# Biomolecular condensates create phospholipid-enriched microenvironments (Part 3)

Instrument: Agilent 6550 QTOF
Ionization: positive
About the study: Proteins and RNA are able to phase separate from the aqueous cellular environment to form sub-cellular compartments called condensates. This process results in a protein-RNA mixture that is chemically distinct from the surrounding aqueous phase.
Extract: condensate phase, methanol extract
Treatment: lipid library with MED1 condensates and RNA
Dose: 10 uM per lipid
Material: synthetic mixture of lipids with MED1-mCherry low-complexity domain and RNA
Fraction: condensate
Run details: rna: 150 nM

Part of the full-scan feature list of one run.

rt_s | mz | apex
395 | 921.244 | 3.5e4
400 | 601.441 | 3.4e4
411 | 141.066 | 2.2e4
412 | 190.091 | 2.0e4
418 | 173.092 | 2.2e4
419 | 623.454 | 3.3e4
425 | 249.108 | 3.6e4
430 | 901.237 | 3.5e4
430 | 368.254 | 1.7e4
431 | 609.146 | 3.6e4
434 | 188.073 | 2.0e4
435 | 648.380 | 3.4e4
436 | 645.467 | 3.3e4
438 | 746.383 | 3.3e4
439 | 331.260 | 2.2e4
443 | 130.159 | 2.5e4
450 | 120.081 | 1.9e4
453 | 667.480 | 3.1e4
453 | 226.180 | 2.1e4
454 | 190.090 | 2.1e4
456 | 274.274 | 1.8e4
457 | 165.055 | 1.7e4
459 | 692.407 | 2.3e4
462 | 282.207 | 3.8e4
463 | 368.254 | 1.3e4
464 | 321.315 | 1.6e4
465 | 427.389 | 2.7e4
465 | 224.128 | 1.8e4
467 | 236.166 | 1.4e4
468 | 236.182 | 1.3e4
469 | 689.493 | 2.5e4
471 | 609.146 | 1.0e4
472 | 275.175 | 2.9e4
472 | 224.127 | 2.0e4
473 | 629.153 | 3.5e4
473 | 176.094 | 3.0e4
473 | 272.080 | 2.6e4
474 | 323.136 | 1.5e4
474 | 253.135 | 1.4e4
474 | 943.225 | 1.4e4
475 | 275.111 | 2.1e4
475 | 259.132 | 2.0e4
475 | 205.084 | 1.6e4
475 | 270.159 | 1.1e4
476 | 150.059 | 3.1e4
477 | 442.282 | 2.2e4
477 | 86.096 | 2.2e4
478 | 456.296 | 1.9e4
478 | 198.149 | 1.1e4
479 | 127.073 | 3.3e4
480 | 220.170 | 1.8e4
481 | 250.144 | 1.2e4
482 | 321.316 | 2.0e4
482 | 736.433 | 1.6e4
483 | 352.231 | 1.9e4
483 | 203.106 | 1.6e4
483 | 188.076 | 1.1e4
484 | 331.054 | 3.1e4
484 | 482.325 | 1.9e4
484 | 196.170 | 1.2e4
485 | 301.141 | 2.2e4
485 | 711.506 | 1.6e4
485 | 236.166 | 1.6e4
486 | 252.240 | 1.7e4
489 | 138.091 | 3.3e4
489 | 425.286 | 2.9e4
489 | 313.273 | 1.2e4
490 | 86.096 | 3.2e4
490 | 408.275 | 2.6e4
490 | 144.066 | 2.5e4
490 | 774.590 | 2.4e4
490 | 121.051 | 2.2e4
490 | 209.189 | 1.9e4
490 | 236.171 | 1.8e4
490 | 338.233 | 1.3e4
490 | 250.144 | 1.1e4
491 | 442.281 | 2.7e4
491 | 456.295 | 2.2e4
491 | 307.300 | 1.8e4
491 | 254.175 | 1.3e4
491 | 185.159 | 1.3e4
491 | 324.217 | 1.2e4
491 | 226.179 | 1.2e4
491 | 130.123 | 1.2e4
491 | 391.284 | 1.1e4
491 | 253.143 | 1.1e4
491 | 224.165 | 1.1e4
491 | 215.129 | 1.0e4
491 | 276.188 | 9.9e3
492 | 89.070 | 2.1e4
492 | 393.058 | 1.5e4
492 | 191.107 | 1.1e4
492 | 747.535 | 2.8e4
494 | 200.129 | 1.0e4
495 | 263.235 | 2.4e4
495 | 227.201 | 2.0e4
495 | 285.206 | 1.3e4
495 | 700.422 | 1.2e4
495 | 265.180 | 1.1e4
495 | 220.143 | 1.1e4
495 | 337.063 | 9.8e3
495 | 299.258 | 9.7e3
496 | 116.107 | 2.8e4
496 | 125.107 | 2.0e4
496 | 168.102 | 1.9e4
496 | 213.186 | 1.8e4
496 | 139.122 | 1.8e4
496 | 240.232 | 1.8e4
496 | 227.163 | 1.7e4
496 | 265.253 | 1.1e4
496 | 283.264 | 1.1e4
496 | 327.252 | 1.1e4
496 | 64.015 | 1.0e4
496 | 167.108 | 9.1e3
497 | 229.119 | 1.7e4
497 | 323.185 | 1.6e4
497 | 309.205 | 1.5e4
497 | 267.159 | 1.5e4
497 | 261.145 | 1.4e4
497 | 188.091 | 1.4e4
497 | 285.241 | 1.3e4
497 | 267.125 | 1.3e4
497 | 399.107 | 1.2e4
497 | 346.010 | 1.0e4
497 | 281.139 | 9.6e3
498 | 291.265 | 2.3e4
498 | 309.174 | 1.9e4
498 | 335.331 | 1.6e4
498 | 236.174 | 1.5e4
498 | 335.231 | 1.2e4
499 | 122.081 | 3.0e4
499 | 153.064 | 2.0e4
499 | 122.095 | 1.8e4
499 | 167.080 | 1.7e4
499 | 359.184 | 1.6e4
499 | 313.236 | 1.5e4
499 | 307.200 | 1.4e4
499 | 278.184 | 1.3e4
499 | 299.221 | 1.1e4
499 | 224.209 | 1.1e4
499 | 239.131 | 1.0e4
499 | 229.143 | 1.0e4
499 | 271.227 | 1.0e4
499 | 124.077 | 9.5e3
499 | 256.263 | 7.9e3
500 | 283.224 | 1.6e4
500 | 319.137 | 1.5e4
500 | 297.242 | 1.5e4
500 | 314.184 | 1.4e4
500 | 733.520 | 1.0e4
500 | 222.148 | 9.7e3
500 | 327.289 | 9.1e3
500 | 259.198 | 8.9e3
500 | 228.232 | 8.5e3
501 | 279.161 | 2.4e4
501 | 161.096 | 1.5e4
501 | 199.170 | 1.5e4
501 | 307.150 | 1.3e4
501 | 251.130 | 9.3e3
501 | 780.460 | 8.7e3
501 | 303.269 | 8.3e3
501 | 279.193 | 7.7e3
501 | 663.454 | 7.4e3
501 | 125.071 | 7.3e3
502 | 376.211 | 1.8e4
502 | 383.255 | 1.7e4
502 | 868.610 | 1.1e4
502 | 200.053 | 1.1e4
502 | 223.169 | 9.8e3
502 | 264.196 | 8.8e3
502 | 243.195 | 8.3e3
503 | 1048.643 | 1.9e4
503 | 148.043 | 1.3e4
503 | 236.129 | 8.1e3
503 | 181.052 | 7.6e3
504 | 391.019 | 2.1e4
504 | 214.033 | 1.9e4
504 | 756.551 | 1.6e4
504 | 146.045 | 1.1e4
504 | 257.210 | 9.1e3
504 | 170.118 | 7.8e3
504 | 211.132 | 7.5e3
505 | 192.051 | 2.9e4
505 | 342.228 | 1.5e4
505 | 275.165 | 7.2e3
506 | 738.581 | 6.6e3
508 | 769.549 | 1.5e4
508 | 111.054 | 7.3e3
508 | 421.335 | 6.6e3
509 | 267.195 | 1.2e4
509 | 165.114 | 7.5e3
509 | 253.179 | 7.1e3
509 | 327.079 | 5.9e3
510 | 854.519 | 1.5e4
510 | 271.186 | 1.3e4
510 | 431.068 | 1.3e4
510 | 206.079 | 1.3e4
510 | 297.278 | 1.1e4
510 | 188.075 | 7.7e3
510 | 354.285 | 7.3e3
